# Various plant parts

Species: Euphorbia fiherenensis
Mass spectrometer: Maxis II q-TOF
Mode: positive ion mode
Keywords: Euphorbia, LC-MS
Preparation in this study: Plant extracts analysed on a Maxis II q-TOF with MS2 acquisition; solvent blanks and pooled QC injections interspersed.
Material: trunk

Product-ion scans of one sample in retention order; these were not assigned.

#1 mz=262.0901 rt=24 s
MZ = [82.0307, 83.0325, 85.0290, 97.0259, 99.0427, 100.0399, 109.0302, 124.0377, 127.0366, 145.0496, 203.0504, 226.0680, 244.0796];
ab = [100, 5, 3, 3, 4, 42, 3, 6, 8, 10, 4, 5, 7];

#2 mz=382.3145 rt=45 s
MZ = [72.0838, 156.1380, 183.1492, 184.1513];
ab = [3, 17, 100, 11];

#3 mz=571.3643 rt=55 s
MZ = [117.0713, 233.1310, 234.1337, 294.1839, 295.1871];
ab = [4, 18, 4, 100, 21];

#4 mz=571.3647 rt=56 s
MZ = [117.0687, 233.1307, 234.1356, 294.1842, 295.1867];
ab = [3, 20, 4, 100, 25];

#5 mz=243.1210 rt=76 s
MZ = [75.9786, 113.0597, 114.0626, 121.1008, 125.0593, 153.0527, 156.1386, 160.0927, 171.0652, 183.1464, 184.1339, 184.1530, 191.1454, 197.1519, 207.1703, 209.1521, 227.1311, 243.1237];
ab = [7, 100, 19, 6, 13, 49, 38, 6, 30, 53, 14, 15, 12, 6, 9, 27, 18, 16];

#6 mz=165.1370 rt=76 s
MZ = [82.0701, 83.0573, 83.0750, 84.0811, 93.0710, 95.0959, 110.0955, 121.0965, 123.0467, 123.0771, 124.0874, 125.0698, 129.9862, 137.0612, 138.1278, 139.1288, 146.9725, 148.0904];
ab = [7, 8, 21, 9, 4, 7, 7, 4, 3, 4, 83, 13, 3, 6, 100, 8, 3, 3];

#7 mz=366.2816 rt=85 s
MZ = [97.0672, 99.0808, 100.0838, 101.0969, 115.0770, 117.0912, 157.1214, 158.1246, 175.1306, 215.1678, 216.1638, 273.2034, 293.1678, 305.2061, 349.2534, 350.2601, 350.2982, 351.2656];
ab = [4, 51, 3, 6, 5, 10, 100, 16, 8, 9, 4, 4, 4, 5, 72, 21, 5, 5];

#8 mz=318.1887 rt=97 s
MZ = [113.0604, 114.0614, 183.1335, 236.1740, 243.1557];
ab = [100, 7, 4, 49, 5];

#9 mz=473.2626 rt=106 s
MZ = [119.0843, 133.0877, 153.0557, 205.1458, 266.1426, 280.1490, 281.1436, 337.2166, 354.2397, 396.2352, 397.2438, 400.8216, 413.2755, 414.2714, 415.2098, 441.2028, 459.2253, 473.2632];
ab = [30, 4, 5, 4, 3, 7, 7, 4, 10, 6, 3, 3, 12, 4, 16, 5, 8, 100];

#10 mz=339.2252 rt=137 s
MZ = [84.0883, 98.9662, 102.8860, 107.0444, 113.1318, 127.9814, 149.0599, 164.0276, 167.0709, 179.1074, 195.0667, 207.0618, 268.1521, 281.1748, 296.1474, 301.1705, 303.2319, 337.1032];
ab = [16, 18, 18, 18, 18, 18, 78, 17, 100, 17, 18, 16, 21, 19, 65, 26, 20, 19];

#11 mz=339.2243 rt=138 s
MZ = [107.0501, 121.1007, 149.0585, 152.1845, 153.1104, 167.0667, 223.1324, 248.1227, 250.1410, 261.1825, 266.1401, 271.2027, 280.1981, 296.1520, 299.0957, 301.1778, 321.2252, 337.1121];
ab = [38, 17, 52, 16, 16, 100, 27, 28, 30, 33, 29, 19, 20, 50, 22, 26, 26, 24];

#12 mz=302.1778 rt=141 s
MZ = [113.0577, 116.0689, 242.2769, 253.1362, 268.3039, 302.1781];
ab = [4, 2, 3, 3, 2, 100];

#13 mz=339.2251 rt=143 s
MZ = [107.0477, 149.0618, 150.0570, 165.1240, 167.0687, 168.0720, 182.1230, 205.1268, 223.1336, 248.1279, 261.1792, 266.1422, 279.1925, 297.1486, 301.1743, 321.1798, 321.2327, 322.1987];
ab = [15, 36, 5, 4, 100, 5, 5, 5, 9, 5, 17, 13, 8, 6, 17, 5, 4, 6];

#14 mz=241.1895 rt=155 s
MZ = [79.0533, 85.0279, 86.0242, 87.0394, 89.0649, 109.0652, 113.9685, 150.0913, 151.0894, 168.0995, 169.1096, 224.1636, 224.1931, 225.1644];
ab = [5, 4, 4, 4, 4, 4, 3, 100, 10, 75, 7, 31, 6, 3];

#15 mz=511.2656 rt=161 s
MZ = [123.0795, 293.1517, 311.1620, 312.1652, 329.1730, 330.1769, 353.1726];
ab = [8, 13, 100, 25, 23, 5, 4];

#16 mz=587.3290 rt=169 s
MZ = [123.0788, 265.1633, 283.1852, 293.1533, 311.1632, 311.2145, 312.1684, 329.1725, 353.1795, 355.1710, 371.1859, 389.1935, 390.1975];
ab = [4, 4, 3, 20, 100, 5, 15, 19, 6, 6, 4, 12, 3];

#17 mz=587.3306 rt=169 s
MZ = [265.1541, 283.1663, 293.1507, 311.1630, 311.2058, 312.1693, 329.1758, 353.1738, 354.1722, 355.1717, 371.1981, 389.1882];
ab = [4, 4, 19, 100, 7, 11, 13, 5, 6, 5, 6, 6];

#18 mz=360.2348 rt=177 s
MZ = [125.0592, 135.0426, 153.0543, 154.0565, 163.0753, 171.0644, 172.0674, 283.1882];
ab = [10, 8, 71, 5, 9, 100, 7, 17];

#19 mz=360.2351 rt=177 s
MZ = [125.0591, 135.0482, 153.0547, 154.0561, 163.0738, 171.0640, 172.0653, 189.0774, 283.1845];
ab = [9, 6, 49, 6, 15, 100, 8, 3, 11];

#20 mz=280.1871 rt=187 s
MZ = [91.0545, 119.0888, 137.0965, 149.0245, 150.0928, 157.0981, 167.0842, 179.0848, 195.0757, 196.0817, 205.0678, 223.0754, 224.0779, 224.1280, 234.1324, 251.0689, 252.0716, 280.1889];
ab = [2, 1, 1, 1, 1, 1, 4, 1, 4, 2, 1, 12, 3, 7, 2, 7, 1, 100];

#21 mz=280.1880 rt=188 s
MZ = [91.0544, 105.0706, 117.0773, 118.0760, 131.0882, 143.0870, 165.0935, 167.0814, 195.0786, 220.9360, 223.0733, 224.0759, 224.1259, 225.1272, 251.0709, 252.0789, 252.0918, 280.1890];
ab = [1, 1, 1, 1, 2, 1, 1, 2, 3, 1, 5, 1, 11, 1, 7, 1, 1, 100];

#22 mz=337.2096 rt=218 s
MZ = [99.0452, 127.0405, 161.0957, 162.0982, 203.1052, 204.1119, 207.1084, 219.1711, 221.1155, 222.1182, 235.1673, 277.1784, 278.1817];
ab = [3, 4, 84, 9, 61, 9, 6, 8, 36, 6, 11, 100, 20];

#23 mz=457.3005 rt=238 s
MZ = [145.1203, 211.0918, 224.1631, 248.1226, 249.1298, 266.1405, 299.1574, 305.2707, 325.1729, 389.8918, 398.8782, 399.2474, 400.2649, 401.2569, 443.2724, 455.2839, 455.3154, 457.3046];
ab = [25, 15, 9, 58, 19, 24, 11, 9, 12, 9, 12, 61, 12, 15, 24, 9, 15, 100];

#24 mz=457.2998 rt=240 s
MZ = [135.1100, 145.1205, 159.1175, 211.0923, 248.1275, 249.1259, 266.1290, 269.1066, 299.1589, 300.1625, 325.2311, 343.1977, 381.2351, 399.2487, 400.2645, 443.2845, 455.2399, 457.3011];
ab = [12, 19, 16, 19, 78, 18, 27, 15, 52, 15, 12, 15, 27, 95, 46, 21, 16, 100];

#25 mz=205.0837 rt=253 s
MZ = [80.9503, 83.0218, 94.0688, 101.9867, 103.0494, 104.0454, 144.9916, 146.0543, 147.0471, 149.0222, 162.1263, 163.0007, 164.9837, 167.0312, 171.1035, 175.9450, 182.0006, 189.0913];
ab = [7, 10, 9, 6, 9, 16, 26, 17, 8, 100, 6, 7, 6, 8, 6, 7, 13, 8];

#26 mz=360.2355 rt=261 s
MZ = [125.0599, 135.0442, 153.0536, 163.0738, 171.0636, 172.0636, 181.1185, 189.0771, 209.1159, 227.1261, 228.1271, 279.1375, 283.1872, 284.1911, 301.1398, 302.1456];
ab = [11, 7, 47, 9, 100, 17, 4, 3, 5, 67, 13, 6, 53, 12, 39, 5];

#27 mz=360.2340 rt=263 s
MZ = [125.0613, 135.0433, 153.0537, 154.0575, 163.0742, 171.0639, 172.0622, 189.0742, 209.1157, 227.1259, 228.1285, 229.1216, 279.1362, 283.1878, 284.1896, 285.1949, 301.1370, 358.2434];
ab = [7, 10, 53, 7, 19, 100, 21, 5, 11, 69, 15, 4, 6, 70, 19, 4, 18, 4];

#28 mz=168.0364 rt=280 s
MZ = [70.0921, 72.0864, 89.9676, 100.0767, 107.0300, 114.0512, 124.9880, 126.0637, 128.0197, 139.0962, 141.0567, 147.0278, 150.0635, 151.0089, 151.0513, 151.0977, 152.0090, 168.0377];
ab = [13, 17, 15, 15, 17, 13, 10, 15, 16, 35, 11, 12, 29, 100, 19, 23, 30, 61];

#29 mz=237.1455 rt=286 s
MZ = [83.0236, 101.0574, 107.0495, 108.0525, 121.0605, 142.0050, 149.0600, 150.0611, 152.1160, 164.1091, 176.8692, 177.0172, 181.0884, 189.8822, 202.9577, 219.0999, 221.1496, 229.0859];
ab = [4, 4, 100, 5, 7, 4, 100, 4, 5, 4, 4, 5, 25, 4, 4, 4, 4, 4];

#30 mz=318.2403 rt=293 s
MZ = [80.9502, 84.0920, 98.1078, 113.0668, 133.1032, 159.1189, 173.1318, 174.1435, 185.1323, 223.1358, 255.2057, 255.2608, 256.2156, 265.2515, 301.2154, 302.2158];
ab = [3, 3, 3, 5, 24, 18, 100, 11, 10, 5, 44, 4, 9, 4, 47, 9];

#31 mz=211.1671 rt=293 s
MZ = [81.0325, 89.0611, 99.0445, 105.0404, 117.0555, 117.0878, 125.0925, 133.0872, 140.1045, 148.1121, 149.0634, 150.9314, 151.0953, 152.0053, 168.0817, 168.9456, 193.0867, 195.1269];
ab = [10, 14, 100, 14, 9, 12, 11, 23, 12, 11, 39, 23, 10, 34, 11, 52, 11, 28];

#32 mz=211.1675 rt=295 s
MZ = [81.0343, 90.9742, 93.0671, 97.9287, 98.0665, 99.0432, 105.0349, 105.0527, 149.0647, 150.9292, 152.0043, 168.0829, 168.9402, 169.0193, 169.0916, 186.9571, 194.0159, 195.1205];
ab = [9, 8, 7, 9, 8, 100, 19, 12, 17, 15, 39, 15, 8, 9, 8, 9, 14, 15];

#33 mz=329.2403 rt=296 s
MZ = [99.0444, 111.1174, 123.1128, 127.0362, 143.0801, 149.0862, 163.1124, 183.0985, 184.1033, 197.0792, 211.1648, 253.1422, 268.9160, 271.1143, 295.2315, 310.3391, 311.2480, 329.2423];
ab = [100, 6, 5, 5, 3, 3, 4, 5, 3, 3, 5, 3, 3, 5, 3, 5, 6, 57];

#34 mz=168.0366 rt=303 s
MZ = [82.0250, 89.0705, 103.0554, 109.0340, 109.0631, 111.0881, 122.0937, 124.0519, 125.0854, 126.0655, 139.1063, 142.1210, 149.9490, 150.0634, 151.0113, 151.0830, 151.1001, 168.0392];
ab = [5, 5, 6, 6, 6, 6, 6, 5, 15, 13, 6, 7, 7, 11, 100, 5, 6, 43];

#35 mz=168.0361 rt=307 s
MZ = [89.0639, 91.0550, 109.0008, 109.0718, 124.0851, 125.0919, 126.0515, 128.0174, 133.0545, 134.0445, 136.0195, 150.0634, 150.9365, 151.0081, 151.0342, 151.0944, 151.1319, 168.0378];
ab = [28, 12, 13, 26, 8, 14, 24, 7, 12, 8, 13, 16, 12, 100, 14, 25, 6, 96];

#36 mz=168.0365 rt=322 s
MZ = [85.0626, 109.0032, 123.0576, 123.0774, 125.0874, 126.0524, 140.0597, 142.1186, 150.0658, 150.0974, 151.0112, 151.0999, 161.1405, 168.0404];
ab = [8, 13, 6, 5, 19, 5, 4, 3, 7, 6, 100, 26, 4, 48];

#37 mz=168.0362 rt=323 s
MZ = [98.0546, 109.0650, 110.0158, 123.0751, 124.0876, 125.0831, 126.0735, 126.1082, 127.0497, 133.0635, 142.1496, 150.0608, 151.0086, 151.0951, 152.1035, 168.0361];
ab = [8, 14, 8, 10, 23, 41, 19, 6, 10, 9, 16, 6, 100, 13, 8, 80];

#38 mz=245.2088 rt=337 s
MZ = [71.0925, 73.0313, 74.0317, 81.0702, 91.0402, 96.0866, 102.9869, 105.0731, 115.0768, 133.0833, 141.0946, 163.0719, 177.0834, 179.0064, 203.1163, 227.1254];
ab = [4, 39, 6, 3, 100, 3, 3, 4, 6, 41, 3, 4, 4, 3, 3, 3];

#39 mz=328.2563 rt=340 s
MZ = [105.0446, 127.0411, 138.0903, 138.9049, 141.0592, 156.0990, 161.0803, 174.1017, 183.1054, 187.1068, 194.1189, 197.1101, 201.0931, 208.0386, 223.1111, 266.9510, 267.1924, 268.1899];
ab = [13, 11, 100, 12, 13, 35, 13, 11, 18, 11, 21, 13, 11, 13, 11, 12, 18, 22];

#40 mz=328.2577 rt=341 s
MZ = [95.0877, 110.0932, 138.0920, 142.1639, 147.1196, 153.0935, 156.0988, 156.1255, 174.9921, 190.0934, 204.1121, 210.9648, 242.9493, 268.2350, 289.0167, 310.1845, 313.1828, 324.3502];
ab = [13, 12, 60, 12, 12, 15, 100, 23, 12, 12, 14, 12, 13, 18, 12, 12, 25, 16];

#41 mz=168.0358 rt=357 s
MZ = [89.0593, 107.0626, 109.0569, 110.0681, 122.1069, 124.0830, 125.0925, 126.0771, 127.0745, 133.0981, 138.0463, 150.0656, 151.0111, 151.0562, 151.0909, 152.0130, 152.0939, 168.0361];
ab = [12, 10, 6, 10, 4, 11, 12, 7, 12, 9, 8, 58, 100, 9, 16, 30, 12, 75];

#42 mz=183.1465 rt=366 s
MZ = [72.0834, 141.9587, 156.1377, 157.1411, 159.9660, 183.1479];
ab = [28, 5, 100, 3, 5, 32];

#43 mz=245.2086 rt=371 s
MZ = [71.0892, 73.0307, 88.9788, 91.0398, 92.0423, 97.0967, 113.1344, 123.0822, 165.0734, 167.1795, 169.1179, 189.1054, 203.1661, 227.2007, 229.1164];
ab = [3, 47, 6, 100, 5, 5, 18, 6, 7, 5, 3, 6, 16, 11, 5];

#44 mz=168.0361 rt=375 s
MZ = [82.0288, 89.0613, 109.0046, 109.0633, 109.0924, 111.0464, 124.0864, 125.0860, 126.0171, 126.0907, 133.0868, 150.0637, 151.0108, 151.0369, 151.0613, 151.0995, 168.0390];
ab = [10, 12, 20, 6, 7, 9, 13, 5, 9, 6, 9, 9, 100, 7, 10, 48, 56];

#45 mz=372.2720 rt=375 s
MZ = [109.1021, 113.1325, 137.0956, 155.1073, 164.1059, 165.0882, 182.1166, 183.1010, 184.1044, 201.1108, 202.1126, 243.1204, 295.2242, 355.2489];
ab = [4, 6, 6, 4, 5, 9, 4, 100, 11, 14, 3, 6, 11, 3];

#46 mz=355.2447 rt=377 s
MZ = [109.1011, 123.0817, 137.0964, 155.1056, 165.0922, 183.0995, 184.1016, 201.1147, 243.1233, 295.2222, 336.3229];
ab = [12, 5, 8, 3, 19, 100, 10, 12, 5, 8, 3];

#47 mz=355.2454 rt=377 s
MZ = [71.0896, 81.0739, 109.0660, 109.1006, 111.1182, 137.0935, 165.0884, 166.0922, 183.1005, 184.1048, 201.1139, 202.1130, 243.1229, 277.2165, 295.2187, 355.2463];
ab = [4, 6, 4, 9, 3, 9, 18, 4, 100, 9, 17, 5, 7, 4, 6, 3];

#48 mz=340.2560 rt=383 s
MZ = [96.0847, 109.1068, 135.0016, 147.1172, 150.0908, 151.0950, 164.0813, 168.0764, 168.1013, 169.0996, 169.1487, 195.0975, 220.9345, 251.1067, 279.2291, 297.1434, 304.8999, 321.2691];
ab = [7, 10, 5, 5, 100, 13, 6, 8, 43, 6, 5, 5, 7, 6, 7, 11, 14, 10];

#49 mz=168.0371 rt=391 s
MZ = [84.9582, 93.0670, 95.0895, 109.0963, 110.0597, 113.0768, 121.1073, 124.0844, 127.0745, 127.0947, 149.0206, 150.0245, 150.0624, 150.0927, 151.0090, 151.0977, 152.9334, 168.0335];
ab = [8, 11, 8, 7, 8, 10, 8, 13, 9, 7, 9, 7, 36, 16, 100, 8, 7, 27];

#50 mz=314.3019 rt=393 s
MZ = [76.0790, 127.0352, 127.1529, 143.1466, 149.0521, 149.0728, 150.9609, 167.1073, 168.0386, 182.1085, 195.0096, 210.9355, 212.9316, 239.2394, 256.2636, 296.2905, 297.2920, 314.3013];
ab = [23, 4, 3, 3, 3, 3, 3, 6, 6, 3, 3, 4, 3, 3, 6, 39, 19, 100];

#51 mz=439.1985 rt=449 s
MZ = [167.0730, 208.0978, 304.0592, 306.0551, 416.1856, 417.1874, 418.1847, 419.1859, 439.2000];
ab = [1, 1, 6, 1, 30, 7, 13, 2, 100];

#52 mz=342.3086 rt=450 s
MZ = [97.1030, 109.1005, 111.1173, 247.2415, 265.2516, 266.2546, 282.2781, 283.2820];
ab = [4, 3, 4, 13, 15, 3, 100, 19];

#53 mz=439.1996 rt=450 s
MZ = [208.0980, 304.0564, 306.0685, 398.1747, 416.1848, 416.2392, 417.1848, 418.1817, 419.1831, 439.2010];
ab = [2, 5, 1, 2, 33, 1, 7, 15, 1, 100];

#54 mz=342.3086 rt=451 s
MZ = [95.0845, 97.1024, 100.0760, 111.1161, 135.1152, 247.2393, 265.2505, 266.2544, 282.2780, 283.2807];
ab = [3, 5, 4, 5, 6, 13, 17, 4, 100, 26];

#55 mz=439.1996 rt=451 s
MZ = [167.0702, 208.0966, 288.0265, 304.0585, 306.0588, 398.1726, 416.1853, 417.1901, 417.2272, 418.1840, 419.1823, 439.2023];
ab = [1, 3, 1, 4, 2, 2, 28, 7, 1, 15, 2, 100];

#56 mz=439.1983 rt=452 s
MZ = [167.0802, 208.0954, 304.0547, 398.1810, 400.1722, 416.1874, 416.2491, 417.1859, 418.1774, 418.2163, 419.1846, 439.2009];
ab = [1, 1, 3, 1, 1, 26, 2, 4, 7, 1, 2, 100];

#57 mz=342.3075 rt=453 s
MZ = [97.1024, 111.1158, 114.0938, 142.1192, 151.1481, 247.2392, 265.2528, 266.2514, 282.2782, 282.3209, 283.2812, 284.2831];
ab = [4, 7, 4, 3, 3, 21, 22, 5, 100, 5, 22, 4];

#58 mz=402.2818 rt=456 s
MZ = [109.0641, 141.0536, 157.0480, 159.0631, 181.0487, 182.0494, 199.0602, 213.1109, 214.1156, 215.1281, 255.1207, 256.1243, 271.1894, 311.1830, 312.1869, 327.2517, 385.2612, 400.3759];
ab = [8, 23, 22, 23, 100, 7, 33, 29, 7, 11, 60, 10, 21, 91, 16, 14, 7, 7];

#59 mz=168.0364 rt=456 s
MZ = [82.0285, 88.9766, 89.0629, 93.0746, 108.9965, 109.0609, 125.0656, 125.0834, 126.0524, 126.0814, 151.0090, 151.0940, 152.1035, 153.9502, 154.1179, 166.1421, 168.0389];
ab = [11, 9, 10, 12, 5, 18, 6, 8, 9, 9, 100, 12, 6, 7, 3, 6, 60];

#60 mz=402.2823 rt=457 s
MZ = [109.0642, 141.0532, 153.0545, 157.0491, 159.0640, 181.0482, 182.0536, 199.0583, 213.1102, 214.1150, 215.1254, 255.1197, 256.1221, 271.1874, 311.1826, 312.1834, 327.2505, 387.2731];
ab = [10, 32, 5, 29, 28, 100, 13, 35, 43, 10, 24, 76, 12, 34, 95, 20, 13, 6];
